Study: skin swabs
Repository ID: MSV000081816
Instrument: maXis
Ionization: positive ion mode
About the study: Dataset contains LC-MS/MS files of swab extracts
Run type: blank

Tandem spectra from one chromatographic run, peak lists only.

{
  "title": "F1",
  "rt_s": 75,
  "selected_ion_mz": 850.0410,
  "mz_values": [228.127, 237.974, 299.923, 410.951, 431.944, 563.962, 660.871, 808.005, 808.932, 850.033],
  "intensity_values": [0.195, 0.159, 0.255, 0.292, 0.180, 0.211, 0.211, 1.000, 0.159, 0.419]
}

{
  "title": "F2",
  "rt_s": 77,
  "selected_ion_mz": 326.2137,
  "mz_values": [132.102, 176.128, 220.158, 249.252, 264.180, 285.287, 285.748, 309.227, 310.149, 326.217],
  "intensity_values": [0.112, 0.030, 0.035, 0.030, 0.047, 0.035, 0.052, 0.025, 0.030, 1.000]
}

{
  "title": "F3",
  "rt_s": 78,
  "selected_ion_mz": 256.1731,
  "mz_values": [89.064, 111.080, 125.099, 133.091, 149.134, 167.141, 234.033, 237.217, 239.149, 240.154],
  "intensity_values": [0.162, 0.128, 0.138, 0.134, 0.166, 0.155, 0.155, 0.164, 1.000, 0.132]
}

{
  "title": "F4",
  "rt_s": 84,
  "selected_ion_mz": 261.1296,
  "mz_values": [198.078, 261.130],
  "intensity_values": [0.201, 1.000]
}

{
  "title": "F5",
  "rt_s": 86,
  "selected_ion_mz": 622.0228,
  "mz_values": [167.989, 228.919, 289.944, 290.011, 290.924, 316.937, 352.927, 393.966, 539.996, 622.026],
  "intensity_values": [0.057, 0.054, 0.069, 0.058, 0.058, 0.052, 0.053, 0.086, 0.142, 1.000]
}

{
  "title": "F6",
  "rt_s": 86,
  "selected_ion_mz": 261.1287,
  "mz_values": [219.945, 245.013, 259.249, 261.132],
  "intensity_values": [0.163, 0.148, 0.061, 1.000]
}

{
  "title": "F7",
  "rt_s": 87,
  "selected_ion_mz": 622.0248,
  "mz_values": [247.995, 286.903, 289.999, 311.942, 340.029, 353.953, 393.972, 408.851, 478.011, 622.031],
  "intensity_values": [0.066, 0.077, 0.069, 0.069, 0.124, 0.081, 0.126, 0.084, 0.063, 1.000]
}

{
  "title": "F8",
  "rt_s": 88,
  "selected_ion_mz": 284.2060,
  "mz_values": [228.122, 239.149, 257.742, 266.216, 269.216, 281.923, 284.203],
  "intensity_values": [0.084, 1.000, 0.024, 0.083, 0.085, 0.088, 0.315]
}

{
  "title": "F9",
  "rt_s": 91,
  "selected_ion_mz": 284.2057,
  "mz_values": [139.107, 143.111, 188.135, 238.131, 239.151, 240.147, 240.732, 266.112, 284.207],
  "intensity_values": [0.027, 0.130, 0.079, 0.110, 1.000, 0.086, 0.028, 0.061, 0.244]
}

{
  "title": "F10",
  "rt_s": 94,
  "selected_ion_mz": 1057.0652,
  "mz_values": [136.069, 669.071, 791.949, 801.745, 908.738, 943.988, 944.999, 947.732, 969.752, 985.020],
  "intensity_values": [0.379, 0.116, 0.216, 0.188, 0.158, 1.000, 0.349, 0.108, 0.072, 0.141]
}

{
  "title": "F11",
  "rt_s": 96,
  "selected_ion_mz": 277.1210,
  "mz_values": [107.068, 115.036, 149.013, 193.917, 199.955, 236.874, 259.114, 259.134, 275.101, 277.121],
  "intensity_values": [0.361, 0.079, 0.202, 0.202, 0.217, 0.220, 0.383, 0.339, 0.220, 1.000]
}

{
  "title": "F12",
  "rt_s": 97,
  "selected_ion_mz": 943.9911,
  "mz_values": [358.792, 443.142, 532.651, 570.733, 597.713, 734.141, 735.794, 756.171, 822.884, 943.990],
  "intensity_values": [0.113, 0.093, 0.113, 0.162, 0.113, 0.176, 0.137, 0.169, 0.067, 1.000]
}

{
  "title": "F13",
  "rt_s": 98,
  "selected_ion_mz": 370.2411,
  "mz_values": [174.034, 265.176, 325.225, 353.838, 353.963, 368.220],
  "intensity_values": [0.621, 1.000, 0.828, 0.655, 0.598, 0.977]
}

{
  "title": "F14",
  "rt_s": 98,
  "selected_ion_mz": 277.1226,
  "mz_values": [114.058, 164.916, 183.180, 218.150, 230.092, 236.969, 258.047, 259.117, 275.109, 277.126],
  "intensity_values": [0.261, 0.186, 0.140, 0.123, 0.143, 0.215, 0.172, 0.419, 0.228, 1.000]
}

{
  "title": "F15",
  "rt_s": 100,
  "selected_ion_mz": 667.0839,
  "mz_values": [267.002, 331.954, 334.932, 337.091, 352.924, 476.013, 622.030, 623.034, 624.038, 626.345],
  "intensity_values": [0.081, 0.107, 0.088, 0.082, 0.083, 0.096, 1.000, 0.215, 0.075, 0.076]
}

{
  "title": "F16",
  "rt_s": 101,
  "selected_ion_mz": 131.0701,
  "mz_values": [113.062, 113.966, 131.067],
  "intensity_values": [0.424, 0.460, 1.000]
}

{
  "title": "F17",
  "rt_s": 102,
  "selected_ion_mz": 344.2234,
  "mz_values": [131.066, 175.094, 263.135, 326.207, 327.091, 328.853, 342.197, 342.236],
  "intensity_values": [0.940, 0.890, 0.850, 0.810, 0.840, 0.110, 0.450, 1.000]
}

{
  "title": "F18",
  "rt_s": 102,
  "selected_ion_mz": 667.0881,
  "mz_values": [267.945, 276.814, 309.938, 311.941, 331.946, 340.891, 412.868, 540.010, 622.022, 664.818],
  "intensity_values": [0.196, 0.105, 0.115, 0.113, 0.122, 0.115, 0.119, 0.145, 1.000, 0.108]
}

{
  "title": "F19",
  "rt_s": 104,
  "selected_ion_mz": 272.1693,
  "mz_values": [87.047, 132.978, 211.209, 212.812, 219.124, 220.754, 237.114, 239.149, 249.011, 253.123],
  "intensity_values": [0.312, 0.332, 0.328, 0.241, 1.000, 0.107, 0.328, 0.198, 0.494, 0.206]
}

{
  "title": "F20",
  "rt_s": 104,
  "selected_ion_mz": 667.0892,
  "mz_values": [211.046, 307.960, 371.960, 512.950, 542.011, 558.021, 619.982, 622.032, 623.037, 623.129],
  "intensity_values": [0.067, 0.088, 0.067, 0.089, 0.083, 0.081, 0.105, 1.000, 0.280, 0.084]
}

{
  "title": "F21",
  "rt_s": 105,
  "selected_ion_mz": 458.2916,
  "mz_values": [195.076, 220.156, 251.136, 264.180, 337.212, 342.057, 404.239, 440.292, 442.258, 458.295],
  "intensity_values": [0.159, 0.398, 0.277, 0.126, 0.118, 0.116, 0.118, 0.156, 0.038, 1.000]
}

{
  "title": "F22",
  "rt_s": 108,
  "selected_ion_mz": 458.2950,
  "mz_values": [89.057, 133.100, 145.101, 182.090, 200.890, 220.150, 342.293, 458.293],
  "intensity_values": [0.193, 0.118, 0.123, 0.130, 0.079, 0.105, 0.028, 1.000]
}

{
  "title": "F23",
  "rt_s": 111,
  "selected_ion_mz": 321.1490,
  "mz_values": [189.048, 208.095, 248.875, 258.114, 275.087, 277.096, 279.106, 303.144, 304.178, 321.152],
  "intensity_values": [0.140, 0.127, 0.128, 0.150, 0.107, 0.175, 0.149, 0.301, 0.106, 1.000]
}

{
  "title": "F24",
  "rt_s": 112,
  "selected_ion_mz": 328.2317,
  "mz_values": [133.086, 227.848, 264.158, 283.180, 284.178, 310.182, 311.178, 312.068, 326.215, 328.233],
  "intensity_values": [0.322, 0.086, 0.080, 0.789, 0.411, 0.143, 0.121, 0.053, 0.319, 1.000]
}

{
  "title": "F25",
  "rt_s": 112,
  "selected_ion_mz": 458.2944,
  "mz_values": [205.121, 220.161, 225.129, 231.218, 256.124, 331.198, 352.222, 355.213, 458.294],
  "intensity_values": [0.104, 0.132, 0.029, 0.017, 0.086, 0.082, 0.062, 0.076, 1.000]
}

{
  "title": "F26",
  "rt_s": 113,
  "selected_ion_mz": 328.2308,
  "mz_values": [89.057, 134.045, 180.071, 219.981, 224.899, 247.123, 283.177, 310.187, 326.219, 328.233],
  "intensity_values": [0.147, 0.136, 0.100, 0.081, 0.108, 0.092, 0.895, 0.073, 0.090, 1.000]
}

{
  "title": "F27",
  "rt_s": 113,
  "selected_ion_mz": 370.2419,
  "mz_values": [130.090, 132.102, 176.129, 220.155, 264.177, 265.189, 308.205, 324.207, 353.250, 370.246],
  "intensity_values": [0.026, 0.043, 0.127, 0.073, 0.047, 0.029, 0.092, 0.029, 0.031, 1.000]
}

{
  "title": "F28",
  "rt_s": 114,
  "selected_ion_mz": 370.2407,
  "mz_values": [114.091, 176.128, 220.154, 221.158, 252.163, 264.183, 265.184, 308.208, 309.212, 370.245],
  "intensity_values": [0.018, 0.134, 0.052, 0.009, 0.011, 0.070, 0.013, 0.011, 0.015, 1.000]
}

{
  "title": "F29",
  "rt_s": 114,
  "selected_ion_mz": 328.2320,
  "mz_values": [88.077, 133.086, 204.122, 241.155, 249.266, 283.176, 284.178, 310.188, 326.211, 328.232],
  "intensity_values": [0.047, 0.179, 0.063, 0.057, 0.050, 1.000, 0.221, 0.104, 0.094, 0.586]
}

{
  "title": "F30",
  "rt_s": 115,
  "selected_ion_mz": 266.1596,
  "mz_values": [85.105, 116.074, 167.012, 184.052, 195.126, 204.125, 238.167, 245.990, 248.155, 266.161],
  "intensity_values": [0.149, 0.101, 0.099, 0.092, 0.293, 0.084, 0.143, 0.069, 0.097, 1.000]
}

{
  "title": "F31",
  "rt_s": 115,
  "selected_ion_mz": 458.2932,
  "mz_values": [178.880, 220.153, 235.005, 308.210, 331.045, 350.955, 420.242, 443.876, 456.266, 458.296],
  "intensity_values": [0.049, 0.140, 0.050, 0.036, 0.051, 0.033, 0.054, 0.042, 0.034, 1.000]
}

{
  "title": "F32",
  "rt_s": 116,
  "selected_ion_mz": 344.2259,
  "mz_values": [87.045, 89.060, 175.102, 263.124, 263.150, 263.171, 326.215, 327.219, 342.219, 344.222],
  "intensity_values": [0.107, 0.106, 0.191, 0.089, 0.177, 0.126, 0.171, 0.091, 0.181, 1.000]
}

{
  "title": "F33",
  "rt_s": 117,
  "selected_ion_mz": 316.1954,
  "mz_values": [87.045, 131.071, 175.098, 201.151, 263.147, 264.153, 276.117, 281.163, 314.220, 316.195],
  "intensity_values": [0.302, 0.217, 0.548, 0.060, 1.000, 0.170, 0.070, 0.165, 0.088, 0.078]
}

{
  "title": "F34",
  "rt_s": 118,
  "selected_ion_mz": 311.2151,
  "mz_values": [114.089, 178.075, 204.122, 205.124, 207.121, 239.173, 240.154, 266.160, 267.175, 268.161],
  "intensity_values": [0.113, 0.079, 0.097, 0.089, 0.080, 0.088, 0.082, 1.000, 0.127, 0.089]
}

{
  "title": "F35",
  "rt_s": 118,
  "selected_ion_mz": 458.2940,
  "mz_values": [95.083, 132.104, 219.060, 246.165, 265.183, 329.011, 422.248, 434.260, 438.817, 458.293],
  "intensity_values": [0.084, 0.087, 0.104, 0.073, 0.067, 0.094, 0.073, 0.067, 0.061, 1.000]
}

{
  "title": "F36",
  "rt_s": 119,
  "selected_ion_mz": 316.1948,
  "mz_values": [87.044, 131.070, 137.075, 175.097, 176.104, 219.118, 263.150, 264.150, 281.161, 298.185],
  "intensity_values": [0.212, 0.060, 0.034, 0.358, 0.057, 0.038, 1.000, 0.083, 0.122, 0.044]
}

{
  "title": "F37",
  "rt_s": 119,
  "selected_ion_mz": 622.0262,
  "mz_values": [241.942, 248.978, 267.942, 291.941, 371.965, 477.993, 478.992, 540.017, 558.018, 622.029],
  "intensity_values": [0.103, 0.117, 0.086, 0.094, 0.077, 0.080, 0.080, 0.086, 0.126, 1.000]
}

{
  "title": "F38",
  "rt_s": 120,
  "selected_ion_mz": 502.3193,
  "mz_values": [83.049, 114.090, 204.976, 252.881, 264.180, 279.053, 309.220, 396.244, 492.301, 502.318],
  "intensity_values": [0.095, 0.101, 0.088, 0.111, 0.077, 0.085, 0.093, 0.097, 0.100, 1.000]
}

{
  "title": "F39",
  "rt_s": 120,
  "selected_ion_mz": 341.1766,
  "mz_values": [121.083, 175.118, 206.986, 207.127, 226.909, 280.172, 296.164, 297.150, 310.187, 341.181],
  "intensity_values": [0.600, 0.586, 0.493, 0.540, 0.653, 0.513, 0.787, 1.000, 0.586, 0.827]
}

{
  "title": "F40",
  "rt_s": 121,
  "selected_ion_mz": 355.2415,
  "mz_values": [116.068, 160.095, 204.115, 220.155, 248.144, 282.196, 283.200, 310.186, 336.199, 341.180],
  "intensity_values": [0.060, 0.105, 0.100, 0.104, 0.103, 0.105, 0.106, 1.000, 0.120, 0.061]
}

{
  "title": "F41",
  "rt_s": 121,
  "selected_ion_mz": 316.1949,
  "mz_values": [87.044, 113.062, 131.069, 175.097, 176.101, 263.150, 264.153, 281.154, 298.186, 316.198],
  "intensity_values": [0.292, 0.050, 0.088, 0.509, 0.067, 1.000, 0.207, 0.067, 0.089, 0.137]
}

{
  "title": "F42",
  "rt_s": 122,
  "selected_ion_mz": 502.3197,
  "mz_values": [114.089, 127.065, 177.134, 220.154, 264.174, 270.971, 284.059, 308.201, 352.224, 502.321],
  "intensity_values": [0.074, 0.063, 0.048, 0.059, 0.078, 0.048, 0.063, 0.108, 0.088, 1.000]
}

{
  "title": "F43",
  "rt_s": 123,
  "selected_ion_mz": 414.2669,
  "mz_values": [112.104, 132.102, 173.132, 176.133, 220.154, 271.168, 308.210, 394.241, 395.243, 414.271],
  "intensity_values": [0.023, 0.031, 0.023, 0.034, 0.124, 0.021, 0.034, 0.116, 0.056, 1.000]
}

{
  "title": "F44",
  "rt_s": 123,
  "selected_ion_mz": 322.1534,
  "mz_values": [128.078, 174.114, 280.186, 284.899, 303.142, 304.144, 305.149, 322.156],
  "intensity_values": [0.036, 0.036, 0.029, 0.030, 1.000, 0.123, 0.058, 0.183]
}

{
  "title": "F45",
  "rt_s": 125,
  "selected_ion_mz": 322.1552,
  "mz_values": [130.049, 260.842, 261.129, 262.168, 303.142, 304.143, 304.297, 305.152, 320.134, 322.154],
  "intensity_values": [0.052, 0.054, 0.053, 0.051, 1.000, 0.216, 0.053, 0.053, 0.089, 0.428]
}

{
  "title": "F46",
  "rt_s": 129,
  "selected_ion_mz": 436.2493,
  "mz_values": [228.113, 319.190, 321.236, 331.050, 331.217, 364.061, 395.009, 403.660, 406.209, 436.251],
  "intensity_values": [0.098, 0.111, 0.140, 0.103, 0.043, 0.046, 0.064, 0.115, 0.153, 1.000]
}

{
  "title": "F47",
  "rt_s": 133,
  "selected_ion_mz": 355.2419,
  "mz_values": [160.095, 193.151, 204.123, 248.150, 282.191, 292.176, 310.187, 311.194, 326.218, 336.200],
  "intensity_values": [0.276, 0.077, 0.438, 0.211, 0.086, 0.066, 1.000, 0.139, 0.178, 0.066]
}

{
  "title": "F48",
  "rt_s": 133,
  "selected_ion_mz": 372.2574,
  "mz_values": [116.073, 133.087, 160.097, 239.149, 327.203, 328.207, 329.201, 336.201, 354.211, 372.260],
  "intensity_values": [0.097, 0.186, 0.136, 0.061, 1.000, 0.248, 0.050, 0.151, 0.259, 0.916]
}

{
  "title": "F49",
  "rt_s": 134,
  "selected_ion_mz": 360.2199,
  "mz_values": [131.075, 133.089, 175.096, 219.123, 307.175, 323.176, 341.184, 342.191, 342.213, 360.220],
  "intensity_values": [0.212, 0.139, 0.212, 0.463, 1.000, 0.289, 0.346, 0.205, 0.163, 0.260]
}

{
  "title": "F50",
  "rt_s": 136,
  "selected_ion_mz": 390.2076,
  "mz_values": [177.078, 177.107, 222.106, 275.110, 303.142, 348.206, 357.113, 362.190, 388.244, 390.211],
  "intensity_values": [0.092, 0.094, 0.076, 0.083, 0.096, 0.089, 0.077, 0.078, 0.125, 1.000]
}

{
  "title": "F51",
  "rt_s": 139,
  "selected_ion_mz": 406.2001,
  "mz_values": [175.095, 215.088, 349.185, 349.245, 351.206, 351.279, 351.359, 381.089, 404.191, 406.203],
  "intensity_values": [0.089, 0.083, 0.107, 0.118, 0.098, 0.099, 0.080, 0.115, 0.253, 1.000]
}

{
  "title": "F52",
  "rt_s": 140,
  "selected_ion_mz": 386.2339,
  "mz_values": [89.059, 174.109, 175.114, 177.107, 235.112, 341.186, 342.189, 350.218, 368.227, 386.239],
  "intensity_values": [0.307, 0.198, 0.256, 0.224, 0.233, 0.634, 0.421, 0.746, 0.346, 1.000]
}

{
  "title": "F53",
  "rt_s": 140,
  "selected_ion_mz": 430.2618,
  "mz_values": [103.037, 177.115, 228.118, 233.123, 234.139, 335.051, 384.216, 385.203, 428.248, 430.265],
  "intensity_values": [0.160, 0.128, 0.308, 0.149, 0.148, 0.136, 0.229, 0.564, 0.139, 1.000]
}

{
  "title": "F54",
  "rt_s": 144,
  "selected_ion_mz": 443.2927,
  "mz_values": [160.096, 204.122, 205.126, 248.150, 292.172, 370.247, 380.230, 398.239, 399.241, 428.249],
  "intensity_values": [0.099, 0.219, 0.045, 0.142, 0.076, 0.077, 0.219, 1.000, 0.238, 0.073]
}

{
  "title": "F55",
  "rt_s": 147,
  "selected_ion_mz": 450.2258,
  "mz_values": [131.071, 133.982, 195.083, 305.159, 314.680, 392.135, 395.224, 397.961, 433.255, 448.275],
  "intensity_values": [0.409, 0.333, 0.400, 0.381, 0.333, 0.452, 0.733, 0.333, 0.352, 1.000]
}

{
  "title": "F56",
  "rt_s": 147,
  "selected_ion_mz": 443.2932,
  "mz_values": [160.097, 204.122, 248.150, 264.179, 292.178, 308.211, 336.200, 398.238, 399.249, 428.251],
  "intensity_values": [0.253, 0.950, 0.486, 0.166, 0.632, 0.126, 0.505, 1.000, 0.174, 0.230]
}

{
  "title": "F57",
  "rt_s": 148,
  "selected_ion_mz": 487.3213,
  "mz_values": [160.094, 203.111, 204.124, 248.150, 292.177, 336.204, 414.269, 424.256, 442.266, 443.265],
  "intensity_values": [0.167, 0.057, 0.115, 0.096, 0.075, 0.186, 0.100, 0.052, 1.000, 0.162]
}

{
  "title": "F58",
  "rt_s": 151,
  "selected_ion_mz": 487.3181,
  "mz_values": [160.098, 204.123, 220.154, 248.148, 292.174, 336.202, 414.272, 424.256, 442.264, 443.268],
  "intensity_values": [0.150, 0.250, 0.077, 0.406, 0.172, 0.169, 0.187, 0.107, 1.000, 0.245]
}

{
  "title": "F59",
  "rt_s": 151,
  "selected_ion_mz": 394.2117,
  "mz_values": [122.060, 128.986, 131.066, 133.083, 213.127, 254.140, 313.215, 338.844, 375.200, 394.216],
  "intensity_values": [0.126, 0.091, 0.139, 0.163, 0.077, 0.077, 0.103, 0.082, 0.089, 1.000]
}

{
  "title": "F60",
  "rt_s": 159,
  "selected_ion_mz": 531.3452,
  "mz_values": [220.154, 248.152, 292.174, 322.184, 336.202, 468.277, 486.293, 487.295, 488.297, 516.301],
  "intensity_values": [0.122, 0.152, 0.271, 0.130, 0.123, 0.171, 1.000, 0.204, 0.135, 0.619]
}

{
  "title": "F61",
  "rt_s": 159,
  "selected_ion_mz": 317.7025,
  "mz_values": [89.061, 114.088, 133.086, 177.136, 198.966, 199.137, 220.153, 221.162, 308.234, 311.031],
  "intensity_values": [1.000, 0.316, 0.402, 0.328, 0.539, 0.895, 0.730, 0.484, 0.285, 0.293]
}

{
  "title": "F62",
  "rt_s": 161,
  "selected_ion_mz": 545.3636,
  "mz_values": [174.111, 204.124, 218.137, 248.150, 262.166, 380.228, 500.306, 501.310, 530.316, 531.318],
  "intensity_values": [0.148, 0.199, 0.197, 0.206, 0.228, 0.154, 0.435, 0.161, 1.000, 0.192]
}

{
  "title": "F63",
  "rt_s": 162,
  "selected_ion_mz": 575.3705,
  "mz_values": [204.122, 248.149, 292.174, 336.201, 380.227, 424.248, 502.322, 530.317, 531.324, 560.330],
  "intensity_values": [0.193, 0.226, 0.171, 0.215, 0.212, 0.089, 0.090, 1.000, 0.309, 0.116]
}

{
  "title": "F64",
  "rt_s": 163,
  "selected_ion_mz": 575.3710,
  "mz_values": [204.123, 248.150, 292.177, 336.204, 380.230, 424.255, 502.318, 530.318, 531.324, 560.329],
  "intensity_values": [0.139, 0.162, 0.232, 0.214, 0.113, 0.060, 0.062, 1.000, 0.286, 0.122]
}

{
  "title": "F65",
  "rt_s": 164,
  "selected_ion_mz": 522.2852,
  "mz_values": [176.101, 262.167, 286.926, 324.182, 328.176, 329.163, 459.272, 519.319, 520.318, 522.290],
  "intensity_values": [0.048, 0.043, 0.039, 0.038, 0.063, 0.036, 0.034, 0.123, 0.037, 1.000]
}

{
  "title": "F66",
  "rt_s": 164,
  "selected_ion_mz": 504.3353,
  "mz_values": [133.083, 177.110, 228.134, 308.187, 376.193, 459.282, 460.291, 486.292, 487.300, 504.337],
  "intensity_values": [0.051, 0.035, 0.036, 0.033, 0.047, 0.213, 0.075, 0.151, 0.068, 1.000]
}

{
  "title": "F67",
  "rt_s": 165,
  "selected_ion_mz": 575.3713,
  "mz_values": [204.125, 248.148, 292.178, 322.189, 336.203, 380.230, 530.317, 531.319, 560.331, 561.339],
  "intensity_values": [0.177, 0.163, 0.294, 0.112, 0.197, 0.189, 1.000, 0.229, 0.518, 0.148]
}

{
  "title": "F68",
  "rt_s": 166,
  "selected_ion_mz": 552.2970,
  "mz_values": [90.063, 133.078, 142.922, 177.111, 229.924, 504.313, 505.316, 549.368, 550.373, 552.298],
  "intensity_values": [0.044, 0.037, 0.041, 0.077, 0.044, 0.219, 0.073, 1.000, 0.278, 0.260]
}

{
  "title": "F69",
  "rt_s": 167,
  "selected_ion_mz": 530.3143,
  "mz_values": [221.124, 270.178, 292.174, 385.196, 407.206, 484.927, 516.313, 527.297, 528.288, 530.314],
  "intensity_values": [0.122, 0.105, 0.102, 0.101, 0.113, 0.098, 0.091, 1.000, 0.297, 0.416]
}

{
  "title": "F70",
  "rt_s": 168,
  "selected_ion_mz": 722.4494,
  "mz_values": [171.102, 297.094, 397.264, 440.280, 442.270, 497.238, 649.090, 678.382, 688.396, 722.457],
  "intensity_values": [0.036, 0.034, 0.039, 0.115, 0.034, 0.032, 0.040, 0.032, 0.044, 1.000]
}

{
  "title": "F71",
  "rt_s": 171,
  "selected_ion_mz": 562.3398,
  "mz_values": [133.085, 177.115, 221.149, 309.191, 517.274, 544.333, 545.331, 547.329, 548.326, 562.344],
  "intensity_values": [0.445, 0.293, 0.098, 0.092, 0.144, 0.249, 0.177, 1.000, 0.105, 0.807]
}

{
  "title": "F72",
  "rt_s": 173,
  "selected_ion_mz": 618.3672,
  "mz_values": [204.123, 248.148, 292.176, 336.203, 337.201, 380.230, 381.236, 424.255, 590.382, 618.368],
  "intensity_values": [0.048, 0.152, 0.135, 0.334, 0.059, 0.215, 0.054, 0.099, 0.066, 1.000]
}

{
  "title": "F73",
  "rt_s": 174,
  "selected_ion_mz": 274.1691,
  "mz_values": [95.083, 102.066, 124.084, 133.090, 157.087, 177.113, 178.116, 179.130, 207.051, 238.141],
  "intensity_values": [0.162, 0.254, 0.209, 1.000, 0.288, 0.442, 0.149, 0.301, 0.175, 0.178]
}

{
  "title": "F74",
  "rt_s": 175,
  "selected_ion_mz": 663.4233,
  "mz_values": [336.205, 384.841, 424.261, 425.249, 428.262, 474.211, 618.369, 619.377, 622.033, 648.384],
  "intensity_values": [0.518, 0.239, 0.749, 0.261, 0.224, 0.219, 1.000, 0.533, 0.477, 0.241]
}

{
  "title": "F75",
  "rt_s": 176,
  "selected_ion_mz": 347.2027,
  "mz_values": [186.112, 232.120, 261.126, 279.168, 290.948, 292.171, 292.202, 331.701, 336.203, 347.208],
  "intensity_values": [0.115, 0.117, 0.105, 0.100, 0.116, 0.151, 0.089, 0.139, 0.173, 1.000]
}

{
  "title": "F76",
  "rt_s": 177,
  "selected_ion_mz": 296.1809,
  "mz_values": [89.060, 90.058, 102.069, 130.087, 133.087, 155.099, 177.112, 195.122, 221.142, 262.164],
  "intensity_values": [0.255, 0.088, 0.162, 0.091, 1.000, 0.326, 0.607, 0.130, 0.090, 0.073]
}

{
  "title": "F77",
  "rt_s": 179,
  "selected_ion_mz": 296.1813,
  "mz_values": [89.059, 133.087, 139.992, 177.122, 195.122, 203.009, 221.139, 260.054, 272.823, 296.184],
  "intensity_values": [1.000, 0.613, 0.184, 0.243, 0.229, 0.252, 0.226, 0.325, 0.197, 0.203]
}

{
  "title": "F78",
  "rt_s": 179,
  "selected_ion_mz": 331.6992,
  "mz_values": [160.098, 166.099, 186.113, 204.125, 264.178, 312.178, 315.029, 322.152, 330.124, 331.703],
  "intensity_values": [0.715, 0.761, 0.734, 1.000, 0.725, 0.752, 0.578, 0.624, 0.715, 0.853]
}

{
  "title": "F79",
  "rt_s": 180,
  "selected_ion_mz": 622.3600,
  "mz_values": [103.037, 104.043, 191.089, 393.969, 444.953, 555.018, 602.364, 605.359, 606.327, 620.388],
  "intensity_values": [0.337, 0.283, 0.352, 0.343, 0.286, 0.295, 0.443, 0.446, 0.295, 1.000]
}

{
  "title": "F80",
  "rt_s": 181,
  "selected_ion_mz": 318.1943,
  "mz_values": [89.060, 102.074, 133.086, 155.098, 168.109, 177.111, 193.050, 221.140, 265.165, 309.195],
  "intensity_values": [0.953, 0.130, 1.000, 0.277, 0.112, 0.455, 0.281, 0.195, 0.089, 0.079]
}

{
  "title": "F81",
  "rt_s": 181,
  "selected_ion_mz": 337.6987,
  "mz_values": [89.059, 133.087, 175.099, 232.130, 276.157, 296.687, 306.186, 315.155, 329.186, 329.688],
  "intensity_values": [1.000, 0.670, 0.239, 0.367, 0.395, 0.245, 0.299, 0.305, 0.552, 0.309]
}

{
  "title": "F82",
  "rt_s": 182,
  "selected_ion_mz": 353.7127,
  "mz_values": [89.061, 133.083, 160.098, 186.113, 204.125, 248.149, 292.178, 293.181, 336.204, 337.206],
  "intensity_values": [0.730, 0.514, 0.881, 0.276, 0.883, 0.469, 1.000, 0.352, 0.780, 0.730]
}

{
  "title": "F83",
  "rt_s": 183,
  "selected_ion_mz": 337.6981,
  "mz_values": [89.060, 133.084, 177.112, 193.080, 195.122, 261.883, 277.205, 307.176, 315.152, 329.198],
  "intensity_values": [1.000, 0.307, 0.619, 0.303, 0.307, 0.320, 0.307, 0.418, 0.484, 0.533]
}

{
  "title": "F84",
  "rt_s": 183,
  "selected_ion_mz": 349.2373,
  "mz_values": [133.059, 133.085, 152.087, 177.117, 221.141, 266.182, 287.031, 289.141, 309.207, 310.197],
  "intensity_values": [0.554, 1.000, 0.532, 0.576, 0.561, 0.532, 0.554, 0.719, 0.525, 0.763]
}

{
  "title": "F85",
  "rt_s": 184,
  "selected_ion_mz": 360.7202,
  "mz_values": [89.059, 133.087, 177.109, 188.110, 200.124, 218.139, 306.191, 350.218, 351.198, 351.702],
  "intensity_values": [0.743, 0.653, 0.446, 0.307, 0.347, 0.352, 0.635, 1.000, 0.313, 0.298]
}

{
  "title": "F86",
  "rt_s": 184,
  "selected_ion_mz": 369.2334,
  "mz_values": [133.087, 177.112, 262.163, 264.172, 288.172, 306.193, 336.194, 350.220, 360.724, 367.680],
  "intensity_values": [1.000, 0.303, 0.232, 0.382, 0.360, 0.655, 0.224, 0.932, 0.254, 0.382]
}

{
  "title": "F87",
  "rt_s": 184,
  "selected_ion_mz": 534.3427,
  "mz_values": [103.075, 173.100, 345.151, 347.101, 411.041, 473.395, 474.286, 487.316, 498.206, 517.322],
  "intensity_values": [0.653, 0.787, 0.553, 0.553, 0.580, 0.573, 0.507, 0.713, 0.600, 1.000]
}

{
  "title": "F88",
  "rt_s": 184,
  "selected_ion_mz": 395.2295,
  "mz_values": [204.118, 284.183, 305.158, 336.201, 373.218, 375.728, 376.234, 380.224, 386.717, 387.224],
  "intensity_values": [0.246, 0.249, 0.569, 0.313, 0.205, 0.223, 0.229, 0.205, 1.000, 0.248]
}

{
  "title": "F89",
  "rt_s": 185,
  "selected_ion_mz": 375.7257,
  "mz_values": [89.061, 133.083, 176.115, 186.107, 204.120, 248.150, 262.176, 292.175, 336.199, 360.716],
  "intensity_values": [0.626, 0.583, 0.273, 0.317, 0.804, 1.000, 0.308, 0.771, 0.978, 0.295]
}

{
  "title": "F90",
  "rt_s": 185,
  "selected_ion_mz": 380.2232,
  "mz_values": [144.075, 156.107, 251.073, 276.155, 283.179, 305.163, 349.174, 350.214, 351.217, 371.708],
  "intensity_values": [0.400, 0.360, 0.273, 0.360, 0.367, 1.000, 0.283, 0.327, 0.270, 0.827]
}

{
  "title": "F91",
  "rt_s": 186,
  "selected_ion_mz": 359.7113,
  "mz_values": [89.060, 133.086, 147.100, 178.110, 188.099, 261.131, 283.182, 306.194, 340.212, 351.197],
  "intensity_values": [0.891, 0.695, 0.113, 0.173, 0.126, 0.135, 0.141, 0.130, 0.242, 1.000]
}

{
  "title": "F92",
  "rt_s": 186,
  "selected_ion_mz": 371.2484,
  "mz_values": [89.058, 117.091, 133.088, 207.215, 211.069, 220.125, 269.193, 369.185, 369.696, 371.243],
  "intensity_values": [0.483, 0.398, 1.000, 0.463, 0.448, 0.373, 0.433, 0.537, 0.383, 0.512]
}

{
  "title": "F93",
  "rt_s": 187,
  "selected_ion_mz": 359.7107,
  "mz_values": [133.084, 163.077, 193.048, 232.123, 237.074, 295.160, 340.209, 340.242, 343.142, 351.707],
  "intensity_values": [0.135, 0.122, 1.000, 0.080, 0.144, 0.061, 0.104, 0.079, 0.268, 0.062]
}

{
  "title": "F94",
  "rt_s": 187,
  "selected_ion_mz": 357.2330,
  "mz_values": [89.057, 103.080, 147.102, 193.049, 217.138, 221.134, 237.075, 265.154, 339.235, 343.134],
  "intensity_values": [0.201, 0.264, 0.242, 0.305, 0.149, 0.183, 0.196, 0.145, 1.000, 0.324]
}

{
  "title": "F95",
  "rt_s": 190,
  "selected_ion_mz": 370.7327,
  "mz_values": [89.061, 124.078, 133.086, 177.112, 193.053, 199.125, 243.147, 353.222, 362.223, 362.718],
  "intensity_values": [0.868, 0.302, 1.000, 0.857, 0.439, 0.534, 0.357, 0.595, 0.574, 0.296]
}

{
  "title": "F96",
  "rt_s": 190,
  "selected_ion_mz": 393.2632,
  "mz_values": [89.056, 177.110, 257.160, 265.122, 283.167, 289.096, 345.195, 346.228, 391.191, 391.220],
  "intensity_values": [0.489, 1.000, 0.545, 0.461, 0.433, 0.601, 0.641, 0.730, 0.989, 0.438]
}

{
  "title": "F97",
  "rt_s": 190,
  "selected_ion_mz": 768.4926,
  "mz_values": [220.159, 227.107, 287.091, 296.133, 396.743, 454.190, 649.181, 750.412, 766.436, 768.494],
  "intensity_values": [0.152, 0.188, 0.225, 0.196, 0.167, 0.167, 0.176, 0.188, 0.181, 1.000]
}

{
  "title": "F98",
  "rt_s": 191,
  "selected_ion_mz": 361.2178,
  "mz_values": [83.022, 113.070, 133.086, 155.101, 193.049, 221.137, 292.169, 294.197, 298.928, 361.219],
  "intensity_values": [0.054, 0.034, 0.110, 0.051, 0.056, 0.040, 0.055, 0.044, 0.045, 1.000]
}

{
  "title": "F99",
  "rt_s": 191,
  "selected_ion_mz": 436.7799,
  "mz_values": [130.084, 177.112, 300.699, 380.226, 395.255, 403.212, 419.754, 420.255, 420.763, 430.738],
  "intensity_values": [0.224, 0.467, 0.321, 0.469, 0.207, 0.207, 1.000, 0.703, 0.301, 0.658]
}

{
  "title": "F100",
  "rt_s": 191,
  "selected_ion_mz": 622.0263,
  "mz_values": [235.152, 349.955, 387.859, 461.152, 477.983, 558.012, 577.324, 607.383, 620.413, 622.026],
  "intensity_values": [0.084, 0.083, 0.082, 0.078, 0.085, 0.111, 0.076, 0.092, 0.091, 1.000]
}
